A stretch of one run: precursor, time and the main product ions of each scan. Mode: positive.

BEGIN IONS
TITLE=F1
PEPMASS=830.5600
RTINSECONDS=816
83.071 5
101.101 4
115.082 4
153.128 4
157.116 3
221.086 4
225.997 4
241.136 7
277.207 9
281.058 7
295.230 3
327.262 3
355.066 14
429.093 3
429.112 7
456.347 10
503.111 11
531.367 3
553.381 5
616.338 4
654.188 4
667.943 6
710.493 9
759.443 4
789.980 4
812.750 3
814.578 6
830.557 100
END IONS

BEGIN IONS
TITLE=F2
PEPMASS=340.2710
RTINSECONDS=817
74.100 61
85.035 88
93.066 61
109.106 73
181.189 91
205.061 70
214.141 55
222.083 76
226.165 67
227.173 88
231.137 94
241.093 73
242.087 61
257.191 100
258.115 73
283.271 55
285.150 55
294.184 76
305.196 58
END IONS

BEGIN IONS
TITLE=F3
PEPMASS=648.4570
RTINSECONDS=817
97.101 34
99.082 31
148.040 41
149.055 31
157.117 36
185.156 36
228.199 38
233.177 34
250.259 41
255.163 31
290.171 36
338.223 55
382.304 38
400.055 100
449.272 31
617.464 36
END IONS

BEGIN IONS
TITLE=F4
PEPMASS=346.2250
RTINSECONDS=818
81.072 100
86.029 28
123.079 34
132.087 33
149.056 24
163.148 22
199.130 22
215.107 26
219.192 30
248.231 24
255.144 73
256.089 39
276.242 45
287.215 54
290.244 22
291.091 87
318.189 40
328.304 37
329.318 22
END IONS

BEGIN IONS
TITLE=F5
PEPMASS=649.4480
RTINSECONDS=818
89.061 13
101.101 30
133.090 14
161.993 11
174.051 13
211.099 28
224.137 14
251.183 18
264.274 14
324.304 13
331.136 15
494.411 14
587.372 10
587.525 13
589.044 12
591.282 10
602.240 11
619.277 10
619.856 11
649.445 100
END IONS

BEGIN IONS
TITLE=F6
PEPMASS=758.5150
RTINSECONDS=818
126.103 2
263.306 2
309.045 3
323.232 2
355.074 3
368.310 2
464.220 2
509.217 2
515.020 2
520.311 2
541.303 3
619.553 2
632.428 2
670.649 2
699.529 3
725.629 2
750.391 4
758.520 100
END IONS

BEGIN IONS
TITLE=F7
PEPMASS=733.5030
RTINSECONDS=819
173.117 37
185.123 100
214.172 44
215.159 18
329.189 15
367.275 20
425.301 16
427.336 20
489.769 45
503.316 20
548.363 20
632.377 17
634.363 19
678.459 16
688.476 33
706.485 15
716.397 16
733.507 90
END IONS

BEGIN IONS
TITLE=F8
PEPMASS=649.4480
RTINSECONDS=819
59.058 43
100.119 100
115.074 39
157.114 43
159.139 61
160.076 38
170.024 48
211.096 61
227.126 39
264.198 86
323.182 43
427.303 34
449.273 51
449.290 89
450.297 79
461.350 38
461.373 41
478.170 39
520.397 93
537.199 39
556.765 62
563.385 39
568.486 36
603.373 38
609.365 38
610.263 41
631.525 38
633.989 36
END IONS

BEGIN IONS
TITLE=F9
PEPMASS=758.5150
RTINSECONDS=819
123.085 2
172.061 3
176.062 2
241.139 2
317.134 2
347.257 2
430.090 6
439.292 2
450.253 3
454.403 4
475.311 8
503.312 2
540.431 2
647.336 3
673.552 2
682.084 3
683.487 3
741.526 2
752.170 2
758.516 100
END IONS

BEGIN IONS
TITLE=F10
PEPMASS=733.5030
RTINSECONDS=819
117.090 67
124.081 42
125.165 91
157.110 44
233.176 70
327.270 47
349.257 42
372.260 74
437.297 47
463.301 51
488.163 77
515.364 44
539.368 72
548.331 100
563.368 42
571.337 60
577.531 49
641.574 51
662.456 51
671.520 53
689.449 44
720.823 72
END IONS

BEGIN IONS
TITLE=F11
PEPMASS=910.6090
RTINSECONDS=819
69.069 6
109.101 4
131.039 6
145.047 5
313.318 7
387.280 10
415.304 6
575.564 5
679.464 6
719.296 9
757.598 7
834.434 8
847.231 4
869.093 4
870.958 5
885.869 4
893.957 9
903.441 5
910.613 100
END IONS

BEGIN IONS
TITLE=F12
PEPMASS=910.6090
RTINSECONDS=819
177.112 33
240.889 38
369.261 44
387.260 31
387.270 33
387.293 62
395.264 31
473.182 28
493.394 31
557.622 100
632.567 34
633.484 30
674.492 31
677.552 31
724.354 31
731.722 28
757.407 48
758.015 38
860.444 33
861.350 38
870.945 31
881.435 38
END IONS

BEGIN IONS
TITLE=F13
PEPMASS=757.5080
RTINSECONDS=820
101.059 2
145.101 2
412.226 2
466.422 3
485.176 3
506.409 2
529.281 2
537.407 2
555.368 1
574.375 2
584.810 2
658.521 2
673.571 2
710.618 2
713.408 3
729.532 2
739.572 3
743.269 2
757.519 100
END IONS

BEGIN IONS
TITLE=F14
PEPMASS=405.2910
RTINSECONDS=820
83.085 49
104.061 61
105.070 56
113.105 54
123.120 100
135.121 51
137.127 61
138.142 51
146.108 63
149.132 63
151.149 56
165.162 56
167.086 85
175.153 93
177.078 44
205.189 44
223.115 46
245.152 46
245.229 90
259.240 44
268.178 61
279.147 49
329.330 44
355.335 54
356.331 93
END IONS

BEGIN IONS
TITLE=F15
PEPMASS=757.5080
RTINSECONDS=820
117.102 5
121.114 2
151.105 4
175.140 2
195.006 2
221.141 6
267.166 2
275.197 2
303.115 3
304.199 3
351.271 2
381.254 2
384.226 2
416.037 2
425.381 3
455.328 2
475.292 2
478.153 3
501.283 3
583.438 5
612.320 3
653.507 2
676.310 4
707.789 3
726.463 2
727.403 2
741.487 2
757.515 100
END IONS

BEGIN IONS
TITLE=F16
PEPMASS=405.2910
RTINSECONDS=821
131.088 64
133.092 45
149.130 43
163.052 100
173.139 48
178.075 70
186.143 57
187.116 73
191.180 77
206.977 61
211.015 41
219.213 55
231.208 48
275.180 43
285.256 43
286.269 45
313.151 50
324.328 61
347.158 68
350.063 41
387.323 45
END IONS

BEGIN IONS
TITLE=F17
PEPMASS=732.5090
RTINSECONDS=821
133.090 100
160.069 31
177.115 45
178.120 30
206.140 79
207.143 27
208.144 36
221.135 70
280.122 30
342.127 37
350.260 27
371.250 64
451.320 28
475.330 27
492.264 33
529.320 39
547.335 33
651.406 28
676.939 45
714.479 36
729.278 27
END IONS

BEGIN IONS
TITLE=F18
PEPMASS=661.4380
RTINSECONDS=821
117.087 30
189.165 57
192.132 34
261.230 46
263.165 34
265.183 34
282.233 33
317.076 43
355.003 30
389.017 34
453.290 41
493.365 46
495.282 100
551.338 30
612.394 31
613.467 33
615.333 30
630.369 41
650.448 34
END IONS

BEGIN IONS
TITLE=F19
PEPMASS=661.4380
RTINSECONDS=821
175.133 77
230.147 54
256.140 51
267.120 69
317.122 69
361.055 51
423.281 71
478.434 100
582.177 89
614.332 51
END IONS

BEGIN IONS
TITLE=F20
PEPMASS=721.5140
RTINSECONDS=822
117.093 2
133.088 10
153.033 2
157.098 9
192.142 2
227.210 3
324.281 2
335.216 2
353.260 2
381.264 6
385.270 4
390.979 3
397.248 6
432.340 3
449.339 3
456.310 2
471.284 4
478.681 2
487.685 2
499.270 3
534.389 8
569.407 4
586.111 3
631.401 3
651.878 3
707.998 2
711.523 3
721.523 100
END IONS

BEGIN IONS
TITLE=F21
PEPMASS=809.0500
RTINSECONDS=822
147.089 4
163.102 7
182.119 4
219.144 3
223.128 4
398.323 3
404.209 4
498.182 4
532.250 4
609.186 5
641.430 3
647.150 4
650.357 5
702.799 6
764.620 4
765.513 3
791.617 4
809.049 100
END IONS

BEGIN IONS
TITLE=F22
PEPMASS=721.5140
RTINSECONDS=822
234.190 5
258.207 3
381.253 3
391.267 6
406.231 3
415.810 3
423.271 3
471.421 3
479.368 3
514.806 3
533.384 3
534.393 4
547.262 3
551.401 11
554.811 3
579.436 3
640.569 3
643.332 3
680.978 3
707.516 3
721.522 100
END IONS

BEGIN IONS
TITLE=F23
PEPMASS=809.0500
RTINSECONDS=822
83.095 16
101.068 11
118.100 12
135.118 14
159.145 13
176.139 8
261.087 8
344.264 10
370.195 10
375.268 10
423.377 13
438.436 10
447.310 16
474.533 8
499.226 8
552.054 32
669.440 8
677.285 14
680.282 8
715.481 9
809.059 100
END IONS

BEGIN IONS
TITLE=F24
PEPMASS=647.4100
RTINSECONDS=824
84.079 69
185.137 86
229.111 66
255.242 100
267.092 54
276.132 57
283.266 54
289.092 60
313.264 51
327.109 69
353.321 69
382.155 69
433.283 60
455.361 74
479.238 60
591.365 51
611.613 51
635.140 71
636.042 51
END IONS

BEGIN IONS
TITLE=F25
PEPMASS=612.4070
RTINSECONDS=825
97.096 20
123.089 25
173.114 20
186.121 21
255.017 18
272.036 20
297.091 49
321.703 44
358.078 18
363.104 25
370.328 18
389.263 46
438.415 20
471.382 37
472.371 57
528.151 21
579.118 20
612.409 100
END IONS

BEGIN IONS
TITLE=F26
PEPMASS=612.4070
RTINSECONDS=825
133.084 56
137.103 42
153.092 100
160.076 47
193.120 44
231.163 47
252.159 42
351.220 40
415.244 47
491.171 53
501.233 40
509.218 53
564.375 44
580.373 58
582.877 62
600.048 44
END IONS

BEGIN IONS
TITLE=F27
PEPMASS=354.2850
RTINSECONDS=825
95.083 58
101.039 44
105.068 32
115.059 32
122.029 37
122.093 74
133.068 100
213.149 60
266.998 37
268.014 42
313.244 35
323.171 37
END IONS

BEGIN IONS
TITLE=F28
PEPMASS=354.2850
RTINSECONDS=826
97.100 59
133.075 100
137.053 51
153.059 62
179.131 70
181.056 59
193.114 54
222.233 57
254.198 49
340.127 51
END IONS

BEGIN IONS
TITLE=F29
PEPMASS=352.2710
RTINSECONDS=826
81.074 73
137.049 44
162.132 76
205.157 49
218.020 56
242.192 56
261.097 49
279.081 44
279.094 100
280.199 63
289.254 49
296.142 49
325.180 68
326.059 51
END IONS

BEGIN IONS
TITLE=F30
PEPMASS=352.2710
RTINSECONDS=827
74.095 53
125.097 71
146.054 59
149.135 100
179.053 68
196.969 56
197.097 91
221.122 62
242.092 53
253.154 59
262.096 59
279.110 74
END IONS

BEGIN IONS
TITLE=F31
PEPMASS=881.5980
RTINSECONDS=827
265.143 7
292.812 5
295.235 7
336.259 22
426.367 10
617.888 7
623.472 5
630.966 8
730.994 5
780.264 5
819.602 10
837.442 7
837.587 5
845.846 7
881.601 100
END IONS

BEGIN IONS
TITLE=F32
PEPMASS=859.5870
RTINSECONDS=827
117.094 8
187.124 10
192.172 5
267.157 5
289.139 7
369.024 5
416.453 5
442.325 12
477.119 5
536.335 6
701.505 6
771.491 5
859.586 100
END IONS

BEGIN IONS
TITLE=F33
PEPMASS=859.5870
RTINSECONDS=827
186.122 3
295.180 3
332.125 3
441.299 3
585.690 3
597.960 3
666.412 3
682.262 3
697.508 3
708.440 4
713.639 3
822.489 3
841.549 3
859.589 100
END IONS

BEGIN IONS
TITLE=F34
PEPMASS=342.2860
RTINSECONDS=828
158.097 39
162.129 80
202.107 37
209.080 35
258.105 39
283.130 39
283.271 100
292.198 63
300.143 35
302.066 49
310.106 74
324.094 35
END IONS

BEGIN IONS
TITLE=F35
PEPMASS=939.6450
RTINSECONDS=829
99.078 100
109.066 67
156.090 67
175.129 60
468.285 60
485.354 67
490.273 67
608.504 60
693.458 60
721.467 87
736.476 73
822.759 70
824.605 63
858.942 70
904.655 60
928.920 87
END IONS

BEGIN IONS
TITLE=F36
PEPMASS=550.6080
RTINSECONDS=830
111.117 53
129.053 68
183.176 53
259.170 100
284.207 65
388.381 53
394.349 71
406.331 68
465.384 97
471.368 68
495.276 73
533.411 56
END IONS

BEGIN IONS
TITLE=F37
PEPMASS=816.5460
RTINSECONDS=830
117.093 3
165.124 3
267.204 4
327.242 3
345.117 3
351.232 5
437.799 3
453.239 3
527.344 3
535.368 3
538.372 3
654.312 4
665.551 6
687.502 3
775.699 3
790.002 3
798.648 10
816.558 100
END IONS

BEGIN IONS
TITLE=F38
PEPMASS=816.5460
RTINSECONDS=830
221.083 66
390.336 100
436.284 75
444.310 45
504.349 75
518.665 77
520.837 68
527.353 45
543.192 55
628.182 75
673.416 43
734.960 77
753.557 52
771.467 91
799.701 41
END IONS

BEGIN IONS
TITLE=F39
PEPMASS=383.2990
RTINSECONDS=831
80.025 44
84.090 42
95.089 44
108.010 40
123.120 58
159.116 100
161.132 64
177.128 44
179.009 51
201.131 53
202.050 58
207.065 73
218.110 56
223.128 53
263.126 53
271.233 47
273.222 44
281.161 40
299.274 44
313.260 78
339.317 53
342.017 40
343.003 47
END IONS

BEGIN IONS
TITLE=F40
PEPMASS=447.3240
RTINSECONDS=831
149.024 100
150.023 3
164.061 4
191.195 10
206.200 4
207.114 4
223.059 4
224.065 4
225.063 3
327.198 4
341.016 6
343.016 3
355.323 4
373.171 4
383.078 4
397.389 3
403.125 3
406.322 6
407.344 9
427.252 4
END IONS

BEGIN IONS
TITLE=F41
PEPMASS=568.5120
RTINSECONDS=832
158.129 10
178.114 3
195.877 3
199.128 4
219.122 3
226.218 3
244.232 18
245.219 3
253.192 3
281.175 3
286.237 3
306.328 14
324.330 25
381.236 3
424.964 11
440.213 4
462.928 4
481.179 3
508.417 5
515.490 5
532.512 3
540.001 3
550.523 100
551.484 3
551.527 29
END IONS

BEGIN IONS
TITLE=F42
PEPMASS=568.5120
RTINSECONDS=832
81.070 4
118.132 7
133.080 3
161.097 7
244.229 17
244.240 8
269.249 5
286.224 4
294.322 3
306.318 10
307.318 12
308.336 5
324.306 4
324.323 30
325.335 4
342.331 4
343.344 4
404.031 4
494.252 6
532.454 3
532.502 6
532.527 5
533.513 3
550.282 4
550.511 74
550.529 100
551.522 51
551.547 6
END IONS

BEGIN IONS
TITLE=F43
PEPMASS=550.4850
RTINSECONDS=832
60.047 37
96.095 32
121.101 32
149.135 40
162.140 33
187.039 89
221.202 77
239.154 37
254.216 35
277.101 33
306.320 33
321.215 32
324.331 33
325.340 39
379.652 49
417.159 33
432.308 35
433.505 100
451.311 37
453.380 44
491.468 44
496.835 37
511.271 44
532.512 32
END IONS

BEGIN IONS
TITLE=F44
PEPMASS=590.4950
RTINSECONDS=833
98.096 45
145.100 29
163.149 38
176.102 52
229.071 30
277.095 29
284.199 35
289.149 27
298.167 29
305.217 27
319.229 30
327.153 33
328.308 29
373.185 32
379.169 32
380.169 35
386.232 35
406.178 32
450.338 42
474.159 30
494.420 29
500.274 100
515.151 32
544.287 33
560.219 33
END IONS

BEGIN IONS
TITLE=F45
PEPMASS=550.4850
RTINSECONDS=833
115.078 24
198.228 41
226.222 25
245.247 57
272.733 33
306.311 24
307.329 24
314.285 40
325.334 95
334.242 24
337.257 27
376.314 28
383.173 59
409.130 27
438.203 28
477.136 37
477.251 100
495.263 57
496.274 27
511.339 24
511.508 61
532.250 31
END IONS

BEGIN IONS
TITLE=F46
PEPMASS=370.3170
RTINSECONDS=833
95.046 35
97.105 44
107.049 53
139.077 35
167.086 36
173.138 55
189.061 38
194.166 60
203.102 44
212.020 35
312.263 33
312.276 100
320.109 33
337.120 40
352.012 55
353.241 44
364.219 33
END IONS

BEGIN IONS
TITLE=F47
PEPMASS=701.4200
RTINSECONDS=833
89.060 26
117.063 13
133.089 14
175.131 13
245.232 14
345.126 39
435.364 18
459.334 13
503.313 19
639.556 13
701.413 100
END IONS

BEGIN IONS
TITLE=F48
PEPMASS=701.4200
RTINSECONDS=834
161.042 53
177.097 35
245.165 49
311.283 55
380.084 49
459.276 63
485.911 55
503.515 41
595.228 63
601.537 41
619.488 47
621.417 100
674.486 57
688.204 88
END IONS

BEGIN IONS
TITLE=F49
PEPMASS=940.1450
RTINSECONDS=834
296.244 4
413.997 4
580.723 4
630.237 6
709.283 4
732.962 4
754.923 11
766.472 4
842.642 4
872.956 5
899.239 6
940.136 100
END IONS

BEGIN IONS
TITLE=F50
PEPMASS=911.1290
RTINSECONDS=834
125.097 6
372.236 11
591.485 5
637.089 8
660.312 6
683.459 6
714.316 6
741.174 5
796.636 8
911.124 100
END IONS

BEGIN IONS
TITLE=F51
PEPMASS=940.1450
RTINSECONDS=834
154.070 100
371.115 48
457.862 43
495.867 43
502.863 64
572.274 48
655.476 57
781.724 67
END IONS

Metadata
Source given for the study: cover crops
Preparation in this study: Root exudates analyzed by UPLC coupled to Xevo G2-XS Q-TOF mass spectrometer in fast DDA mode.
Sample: material: root exudate
Title: CoverCrop RootExudates LCMS/MS DDA
